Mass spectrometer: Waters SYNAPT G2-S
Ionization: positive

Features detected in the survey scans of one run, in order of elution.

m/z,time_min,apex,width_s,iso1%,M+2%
186.056,1.56,8.3e2,12,-,-
167.087,1.56,7.6e2,20,-,-
151.923,1.56,6.7e2,28,-,-
182.997,1.56,6.2e2,20,-,-
159.958,1.56,5.1e2,28,-,-
429.098,1.64,2.3e3,20,-,-
155.082,1.64,2.1e3,23,-,-
212.104,1.64,1.7e3,23,-,-
339.092,1.64,1.2e3,15,-,-
321.082,1.64,5.2e2,28,-,-
112.076,1.78,2.5e3,25,-,-
206.081,1.78,2.5e3,37,-,-
210.076,1.78,2.4e3,32,-,-
142.123,1.78,1.2e3,21,-,-
138.092,1.84,2.3e3,25,-,-
180.102,1.84,2.1e3,37,-,-
178.086,1.84,1.8e3,37,-,-
169.073,1.84,1.8e3,25,-,-
163.061,1.84,1.7e3,24,-,-
174.057,1.84,1.5e3,20,-,-
158.081,1.84,1.5e3,17,-,-
236.091,1.92,2.5e3,37,-,-
125.071,1.92,2.2e3,29,-,-
224.091,1.92,2.2e3,34,-,-
193.098,1.92,2.2e3,12,-,-
164.107,1.92,2.1e3,16,-,-
140.071,1.92,2.0e3,28,-,-
241.119,1.92,1.7e3,25,-,-
297.093,1.92,1.5e3,24,-,-
182.118,1.92,1.5e3,24,-,-
156.077,1.98,2.5e3,29,-,-
220.097,1.98,2.4e3,61,-,-
222.113,1.98,2.3e3,29,-,-
215.139,1.98,1.8e3,16,-,-
237.087,1.98,1.4e3,24,-,-
453.100,1.98,1.4e3,25,-,-
239.139,1.98,1.2e3,20,-,-
407.094,2.04,2.5e3,25,-,-
253.069,2.04,2.3e3,34,-,-
249.122,2.04,2.1e3,20,-,-
190.087,2.04,2.0e3,32,-,-
128.071,2.04,2.0e3,33,-,-
187.075,2.04,1.7e3,29,-,-
207.113,2.04,1.7e3,37,-,-
283.076,2.04,1.5e3,29,-,-
183.065,2.04,1.4e3,41,-,-
191.081,2.04,1.2e3,29,-,-
204.103,2.04,1.2e3,29,-,-
186.020,2.04,1.0e3,40,-,-
123.081,2.12,2.5e3,32,-,-
151.076,2.12,2.4e3,44,-,-
390.138,2.12,2.3e3,32,-,-
204.066,2.12,2.3e3,62,-,-
169.134,2.12,2.3e3,24,-,-
218.082,2.12,2.2e3,37,-,-
236.128,2.12,1.9e3,20,-,-
306.136,2.12,1.8e3,25,-,-
264.123,2.12,1.5e3,46,-,-
234.113,2.12,1.5e3,24,-,-
417.136,2.12,1.5e3,53,-,-
246.075,2.12,1.3e3,29,-,-
240.122,2.18,2.3e3,17,-,-
205.049,2.18,2.2e3,41,-,-
425.105,2.18,2.2e3,37,-,-
429.173,2.18,2.2e3,41,-,-
189.091,2.18,2.0e3,57,-,-
269.101,2.18,1.9e3,29,-,-
383.095,2.18,1.9e3,32,-,-
471.182,2.18,1.6e3,50,-,-
443.151,2.18,1.6e3,49,-,-
249.074,2.18,1.6e3,24,-,-
135.081,2.26,2.6e3,25,-,-
227.126,2.26,2.3e3,74,-,-
355.100,2.26,2.3e3,49,-,-
235.058,2.26,2.2e3,37,-,-
369.116,2.26,2.0e3,29,-,-
121.065,2.26,2.0e3,41,-,-
351.069,2.26,1.8e3,29,-,-
267.085,2.26,1.7e3,32,-,-
161.097,2.26,1.7e3,70,-,-
343.139,2.26,1.5e3,20,-,-
175.112,2.26,1.5e3,90,-,-
453.137,2.26,1.3e3,37,-,-
379.099,2.32,2.2e3,29,-,-
187.111,2.32,1.9e3,32,-,-
399.103,2.32,1.8e3,37,-,-
215.106,2.32,1.6e3,32,-,-
147.117,2.32,1.3e3,61,-,-
441.136,2.32,1.3e3,61,-,-
353.157,2.40,2.5e3,45,-,-
467.188,2.40,2.2e3,34,-,-
322.129,2.40,1.4e3,36,-,-
441.175,2.46,2.6e3,25,-,-
199.095,2.46,2.5e3,46,-,-
323.111,2.46,2.4e3,37,-,-
262.106,2.46,2.4e3,49,-,-
253.105,2.46,2.0e3,65,-,-
249.147,2.46,1.7e3,36,-,-
159.080,2.46,1.4e3,20,-,-
209.154,2.46,1.4e3,40,-,-
179.107,2.46,1.3e3,37,-,-
393.116,2.52,1.9e3,32,-,-
237.149,2.52,1.8e3,40,-,-
191.143,2.52,1.6e3,33,-,-
351.142,2.52,1.5e3,54,-,-
283.151,2.52,1.2e3,49,-,-
385.183,2.52,8.2e2,36,-,-
291.121,2.60,2.2e3,32,-,-
203.070,2.60,1.9e3,20,-,-
161.060,2.60,1.9e3,49,-,-
233.117,2.60,1.7e3,61,-,-
453.173,2.60,1.6e3,29,-,-
245.118,2.60,1.4e3,37,-,-
177.091,2.60,1.2e3,57,-,-
331.135,2.60,1.1e3,24,-,-
417.174,2.60,7.7e2,36,-,-
293.137,2.66,2.3e3,93,-,-
261.074,2.66,2.2e3,57,-,-
415.158,2.66,1.5e3,45,-,-
457.170,2.66,1.3e3,25,-,-
455.156,2.66,1.2e3,24,-,-
281.135,2.66,9.7e2,65,-,-
335.148,2.66,8.9e2,42,-,-
463.120,2.66,8.7e2,68,-,-
147.080,2.74,2.2e3,45,-,-
137.097,2.74,2.0e3,74,-,-
295.152,2.74,1.9e3,57,-,-
193.122,2.74,1.9e3,49,-,-
445.167,2.74,1.8e3,40,-,-
399.164,2.74,1.6e3,45,-,-
237.111,2.74,1.1e3,37,-,-
245.152,2.74,9.6e2,40,-,-
443.188,2.74,9.0e2,53,-,-
217.159,2.80,2.4e3,28,-,-
163.112,2.80,2.2e3,24,-,-
365.121,2.80,2.0e3,44,-,-
383.169,2.80,8.6e2,37,-,-
207.138,2.88,2.4e3,28,-,-
193.086,2.88,2.3e3,57,-,-
159.117,2.88,1.5e3,81,-,-
305.100,2.88,1.5e3,32,-,-
171.117,2.88,7.5e2,45,-,-
239.126,2.94,2.3e3,24,-,-
229.120,2.94,2.3e3,20,-,-
270.170,2.94,2.2e3,28,-,-
113.987,2.94,2.1e3,28,-,-
325.163,2.94,1.3e3,53,-,-
339.141,2.94,1.1e3,42,-,-
238.106,2.94,9.7e2,25,-,-
183.116,2.94,9.0e2,48,-,-
169.100,2.94,8.0e2,48,-,-
153.068,2.94,7.0e2,37,-,-
328.177,2.99,2.2e3,12,-,-
283.114,2.99,2.1e3,28,-,-
263.127,2.99,2.1e3,28,-,-
161.133,2.99,8.6e2,62,-,-
453.208,3.07,2.5e3,57,-,-
225.079,3.07,2.4e3,37,-,-
109.102,3.07,1.9e3,17,-,-
151.112,3.07,1.8e3,17,-,-
301.115,3.07,1.6e3,44,-,-
421.111,3.07,1.4e3,53,-,-
307.152,3.07,1.3e3,33,-,-
369.188,3.07,1.3e3,45,-,-
111.081,3.07,1.2e3,40,-,-
416.075,3.07,1.1e3,40,-,-
297.168,3.07,1.1e3,52,-,-
219.174,3.07,9.8e2,20,-,-
479.121,3.07,8.8e2,28,-,-
461.107,3.07,8.5e2,32,-,-
253.142,3.13,1.8e3,65,-,-
235.133,3.13,1.6e3,65,-,-
279.119,3.13,1.5e3,45,-,-
217.123,3.13,1.3e3,65,-,-
221.117,3.13,1.2e3,57,-,-
428.161,3.13,8.4e2,24,-,-
245.078,3.13,8.2e2,65,-,-
199.112,3.13,5.8e2,63,-,-
203.071,3.21,2.4e3,17,-,-
269.150,3.21,1.9e3,20,-,-
323.158,3.21,1.2e3,32,-,-
285.073,3.21,6.2e2,33,-,-
365.121,3.27,2.4e3,20,-,-
136.932,3.27,9.8e2,194,-,-
207.111,3.27,6.2e2,28,-,-
306.135,3.27,6.0e2,28,-,-
173.133,3.35,2.6e3,15,-,-
485.139,3.35,2.3e3,23,-,-
219.138,3.35,2.1e3,20,-,-
173.096,3.35,2.0e3,20,-,-
405.115,3.35,1.8e3,44,-,-
203.143,3.35,1.2e3,25,-,-
295.187,3.35,9.9e2,37,-,-
132.081,3.35,8.7e2,25,-,-
155.086,3.35,8.5e2,57,-,-
234.083,3.35,4.8e2,40,-,-
327.106,3.41,2.2e3,25,-,-
273.168,3.41,2.2e3,16,-,-
231.100,3.41,1.5e3,25,-,-
337.162,3.47,2.0e3,23,-,-
